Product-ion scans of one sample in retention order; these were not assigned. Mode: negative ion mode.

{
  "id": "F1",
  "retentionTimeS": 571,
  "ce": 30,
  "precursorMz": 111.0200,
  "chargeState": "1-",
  "m_z": [61.144, 62.645, 68.026, 73.836],
  "ab": [76, 100, 93, 90]
}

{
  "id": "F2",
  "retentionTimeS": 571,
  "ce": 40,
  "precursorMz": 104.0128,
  "m_z": [104.013],
  "ab": [100]
}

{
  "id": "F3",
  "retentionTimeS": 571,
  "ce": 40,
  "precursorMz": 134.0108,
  "m_z": [66.010, 93.021, 107.024, 134.011],
  "ab": [67, 8, 41, 100]
}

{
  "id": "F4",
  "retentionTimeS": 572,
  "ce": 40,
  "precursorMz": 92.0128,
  "m_z": [65.015, 66.010, 88.158],
  "ab": [54, 100, 16]
}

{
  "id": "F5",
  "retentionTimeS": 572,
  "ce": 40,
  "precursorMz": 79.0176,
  "m_z": [53.410, 63.424, 63.826, 68.405, 70.617, 79.018],
  "ab": [9, 9, 8, 9, 8, 100]
}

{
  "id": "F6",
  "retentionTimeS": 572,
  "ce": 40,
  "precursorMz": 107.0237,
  "m_z": [66.010, 76.979, 82.971, 88.939, 107.024],
  "ab": [57, 30, 26, 31, 100]
}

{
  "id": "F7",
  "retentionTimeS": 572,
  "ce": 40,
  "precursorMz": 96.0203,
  "m_z": [61.593, 67.221, 70.721, 96.020],
  "ab": [11, 11, 10, 100]
}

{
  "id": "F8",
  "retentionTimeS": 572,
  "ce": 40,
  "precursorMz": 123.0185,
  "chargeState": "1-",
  "m_z": [62.526, 83.754, 123.020],
  "ab": [11, 15, 100]
}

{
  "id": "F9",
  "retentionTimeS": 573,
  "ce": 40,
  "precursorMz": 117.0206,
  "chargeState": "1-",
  "m_z": [66.010],
  "ab": [100]
}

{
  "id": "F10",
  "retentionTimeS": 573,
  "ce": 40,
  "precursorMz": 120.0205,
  "m_z": [66.010, 93.021],
  "ab": [14, 100]
}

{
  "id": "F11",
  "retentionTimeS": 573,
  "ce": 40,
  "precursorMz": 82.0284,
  "m_z": [69.403, 82.029],
  "ab": [10, 100]
}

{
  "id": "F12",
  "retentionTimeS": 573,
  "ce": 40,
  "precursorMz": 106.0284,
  "m_z": [65.999, 101.568, 106.029],
  "ab": [15, 14, 100]
}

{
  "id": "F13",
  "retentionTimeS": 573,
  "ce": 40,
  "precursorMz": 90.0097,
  "m_z": [72.875, 90.010],
  "ab": [72, 100]
}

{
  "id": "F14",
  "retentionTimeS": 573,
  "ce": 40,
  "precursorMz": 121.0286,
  "m_z": [65.015, 93.021, 94.018, 94.025],
  "ab": [49, 79, 50, 100]
}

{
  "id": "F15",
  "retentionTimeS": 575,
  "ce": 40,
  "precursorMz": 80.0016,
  "m_z": [52.430, 74.049, 80.002],
  "ab": [17, 18, 100]
}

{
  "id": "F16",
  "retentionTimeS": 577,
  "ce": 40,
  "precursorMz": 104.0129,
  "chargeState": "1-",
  "m_z": [53.045, 78.371, 87.676, 104.013],
  "ab": [35, 33, 34, 100]
}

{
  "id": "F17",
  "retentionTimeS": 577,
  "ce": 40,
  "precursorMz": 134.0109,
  "m_z": [66.010, 93.021, 107.024, 107.037, 108.033, 134.012],
  "ab": [60, 9, 39, 7, 6, 100]
}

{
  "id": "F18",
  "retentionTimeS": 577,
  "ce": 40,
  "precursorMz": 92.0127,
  "m_z": [52.263, 66.010, 69.418, 73.005, 77.358],
  "ab": [69, 100, 81, 63, 70]
}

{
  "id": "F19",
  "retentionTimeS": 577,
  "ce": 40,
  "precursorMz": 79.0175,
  "m_z": [79.018],
  "ab": [100]
}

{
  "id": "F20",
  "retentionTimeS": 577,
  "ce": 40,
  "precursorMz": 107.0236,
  "m_z": [66.010, 69.156, 84.487, 96.825, 105.350, 107.024],
  "ab": [76, 32, 30, 31, 29, 100]
}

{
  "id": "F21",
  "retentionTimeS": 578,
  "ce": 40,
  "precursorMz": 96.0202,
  "m_z": [53.191, 96.021],
  "ab": [8, 100]
}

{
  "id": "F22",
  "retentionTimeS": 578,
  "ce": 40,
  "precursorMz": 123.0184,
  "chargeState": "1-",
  "m_z": [53.315, 57.996, 61.474, 63.202, 89.410, 89.710, 102.310, 109.339, 123.019],
  "ab": [11, 9, 12, 10, 10, 9, 11, 9, 100]
}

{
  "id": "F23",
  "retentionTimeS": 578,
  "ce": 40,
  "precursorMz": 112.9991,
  "m_z": [54.095, 59.183, 66.438, 70.178, 100.491, 113.000],
  "ab": [17, 16, 16, 14, 17, 100]
}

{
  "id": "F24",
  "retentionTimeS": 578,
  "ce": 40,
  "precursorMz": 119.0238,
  "m_z": [66.010, 92.013, 92.026, 93.021],
  "ab": [100, 18, 14, 21]
}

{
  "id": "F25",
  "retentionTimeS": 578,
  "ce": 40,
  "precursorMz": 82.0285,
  "m_z": [57.476, 70.458, 82.029],
  "ab": [11, 10, 100]
}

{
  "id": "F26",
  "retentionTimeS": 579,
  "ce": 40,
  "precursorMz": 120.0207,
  "m_z": [66.010, 93.021],
  "ab": [14, 100]
}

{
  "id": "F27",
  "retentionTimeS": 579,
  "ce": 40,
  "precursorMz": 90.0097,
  "m_z": [55.343, 61.738, 74.075, 77.720, 90.010],
  "ab": [16, 15, 18, 15, 100]
}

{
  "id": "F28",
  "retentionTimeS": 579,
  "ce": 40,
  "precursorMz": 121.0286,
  "m_z": [56.047, 65.015, 66.010, 93.010, 93.021, 94.018, 94.025],
  "ab": [32, 57, 54, 46, 72, 34, 100]
}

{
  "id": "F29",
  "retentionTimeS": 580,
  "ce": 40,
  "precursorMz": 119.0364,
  "m_z": [66.010, 93.021, 114.712],
  "ab": [100, 32, 25]
}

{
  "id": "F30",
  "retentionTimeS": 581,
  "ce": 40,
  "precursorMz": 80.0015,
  "m_z": [65.241, 68.606, 80.002],
  "ab": [20, 18, 100]
}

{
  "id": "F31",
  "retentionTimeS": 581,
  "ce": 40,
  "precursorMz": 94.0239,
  "m_z": [66.010, 94.025],
  "ab": [59, 100]
}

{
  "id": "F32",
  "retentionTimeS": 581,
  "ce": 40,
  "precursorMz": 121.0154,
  "m_z": [86.063, 121.017],
  "ab": [14, 100]
}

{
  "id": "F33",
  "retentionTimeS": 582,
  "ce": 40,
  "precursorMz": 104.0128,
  "m_z": [61.840, 104.013],
  "ab": [39, 100]
}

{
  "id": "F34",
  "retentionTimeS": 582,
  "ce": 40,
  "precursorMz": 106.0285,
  "m_z": [62.580, 79.018, 106.029],
  "ab": [22, 28, 100]
}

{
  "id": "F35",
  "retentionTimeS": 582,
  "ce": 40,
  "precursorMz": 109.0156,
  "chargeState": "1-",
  "m_z": [66.185, 109.016],
  "ab": [27, 100]
}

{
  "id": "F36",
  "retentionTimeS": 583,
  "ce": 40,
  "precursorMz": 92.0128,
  "m_z": [57.632, 61.941, 81.460, 83.144],
  "ab": [94, 100, 82, 97]
}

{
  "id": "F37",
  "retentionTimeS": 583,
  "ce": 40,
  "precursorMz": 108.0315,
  "m_z": [66.010, 108.032],
  "ab": [100, 96]
}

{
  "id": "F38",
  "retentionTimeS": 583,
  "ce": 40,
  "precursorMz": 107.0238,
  "m_z": [53.325, 56.601, 72.779, 75.334, 81.210, 107.025],
  "ab": [92, 97, 92, 97, 91, 100]
}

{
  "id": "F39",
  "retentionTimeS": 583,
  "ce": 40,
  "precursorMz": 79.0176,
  "m_z": [52.905, 56.998, 68.739, 79.018],
  "ab": [9, 8, 8, 100]
}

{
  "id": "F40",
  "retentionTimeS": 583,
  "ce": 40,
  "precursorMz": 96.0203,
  "m_z": [77.020, 96.021],
  "ab": [9, 100]
}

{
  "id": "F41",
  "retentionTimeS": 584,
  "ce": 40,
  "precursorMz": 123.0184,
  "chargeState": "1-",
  "m_z": [56.540, 123.019],
  "ab": [12, 100]
}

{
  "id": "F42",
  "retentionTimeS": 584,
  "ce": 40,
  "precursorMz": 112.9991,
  "m_z": [50.238, 78.244, 113.000],
  "ab": [20, 21, 100]
}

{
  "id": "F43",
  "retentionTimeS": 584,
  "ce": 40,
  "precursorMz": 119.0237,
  "m_z": [54.409, 66.010],
  "ab": [26, 100]
}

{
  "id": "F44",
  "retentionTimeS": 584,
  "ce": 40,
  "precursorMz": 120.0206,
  "m_z": [66.010, 93.021],
  "ab": [13, 100]
}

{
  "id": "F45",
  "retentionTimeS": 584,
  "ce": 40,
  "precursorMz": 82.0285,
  "m_z": [69.411, 70.359, 71.209, 82.029],
  "ab": [11, 10, 11, 100]
}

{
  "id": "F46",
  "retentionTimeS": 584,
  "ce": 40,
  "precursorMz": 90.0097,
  "m_z": [54.849, 61.975, 90.010],
  "ab": [13, 14, 100]
}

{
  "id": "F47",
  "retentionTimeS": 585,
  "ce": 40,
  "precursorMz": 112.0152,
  "m_z": [112.016],
  "ab": [100]
}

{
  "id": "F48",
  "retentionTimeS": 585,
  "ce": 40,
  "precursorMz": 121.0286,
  "m_z": [65.015, 66.010, 93.022, 94.018, 94.025],
  "ab": [49, 53, 76, 43, 100]
}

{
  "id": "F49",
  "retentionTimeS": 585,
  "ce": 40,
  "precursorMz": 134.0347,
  "m_z": [66.010, 94.317, 97.763, 100.241, 107.024, 121.595],
  "ab": [100, 31, 42, 38, 49, 32]
}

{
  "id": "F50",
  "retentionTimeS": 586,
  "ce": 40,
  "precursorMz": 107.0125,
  "m_z": [60.969, 66.010, 77.067, 107.014],
  "ab": [19, 39, 18, 100]
}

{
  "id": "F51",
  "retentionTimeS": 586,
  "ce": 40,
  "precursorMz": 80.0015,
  "m_z": [55.979, 63.130, 80.002],
  "ab": [15, 17, 100]
}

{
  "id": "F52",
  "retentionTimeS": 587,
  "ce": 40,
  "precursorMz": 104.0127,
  "m_z": [52.750, 72.821, 81.121, 86.146, 104.013],
  "ab": [42, 42, 48, 43, 100]
}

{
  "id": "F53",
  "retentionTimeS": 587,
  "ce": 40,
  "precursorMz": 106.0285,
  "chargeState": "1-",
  "m_z": [51.462, 56.606, 60.500, 73.595, 76.778, 80.948],
  "ab": [100, 71, 71, 81, 75, 81]
}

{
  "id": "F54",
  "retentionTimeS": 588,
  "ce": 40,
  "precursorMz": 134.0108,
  "m_z": [66.010, 72.026, 93.022, 107.024, 134.012],
  "ab": [56, 6, 5, 37, 100]
}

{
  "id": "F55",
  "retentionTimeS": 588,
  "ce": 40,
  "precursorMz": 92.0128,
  "m_z": [62.246, 66.010, 70.781, 79.847],
  "ab": [56, 100, 52, 49]
}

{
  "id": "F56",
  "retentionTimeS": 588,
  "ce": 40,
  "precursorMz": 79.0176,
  "m_z": [79.018],
  "ab": [100]
}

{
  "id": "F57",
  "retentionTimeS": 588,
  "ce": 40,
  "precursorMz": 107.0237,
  "m_z": [56.026, 66.010, 107.024],
  "ab": [19, 26, 100]
}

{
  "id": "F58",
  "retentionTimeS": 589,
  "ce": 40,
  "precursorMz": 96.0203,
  "m_z": [56.517, 59.613, 60.269, 62.074, 96.021],
  "ab": [10, 9, 10, 11, 100]
}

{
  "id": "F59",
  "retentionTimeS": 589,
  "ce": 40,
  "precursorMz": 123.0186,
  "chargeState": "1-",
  "m_z": [52.849, 57.624, 65.677, 68.816, 123.019],
  "ab": [67, 64, 61, 63, 100]
}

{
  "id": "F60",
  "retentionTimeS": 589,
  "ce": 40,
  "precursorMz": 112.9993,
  "m_z": [50.181, 55.169, 62.631, 62.829, 90.452, 113.000],
  "ab": [20, 18, 19, 19, 18, 100]
}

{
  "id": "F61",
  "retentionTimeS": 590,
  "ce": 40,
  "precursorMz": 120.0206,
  "m_z": [66.010, 93.021],
  "ab": [14, 100]
}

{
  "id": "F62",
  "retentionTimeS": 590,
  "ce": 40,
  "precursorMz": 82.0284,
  "m_z": [52.930, 73.625, 82.029],
  "ab": [9, 9, 100]
}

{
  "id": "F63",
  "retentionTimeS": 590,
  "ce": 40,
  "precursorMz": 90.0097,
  "m_z": [50.435, 90.010],
  "ab": [17, 100]
}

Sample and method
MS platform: Thermo Orbitrap Exploris 120
Sample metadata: run type: pooled QC; material: Colon; chromatography: HILIC; Premier ZHILIC column (2.1 × 100 mm, 1.7 μm)
Dataset: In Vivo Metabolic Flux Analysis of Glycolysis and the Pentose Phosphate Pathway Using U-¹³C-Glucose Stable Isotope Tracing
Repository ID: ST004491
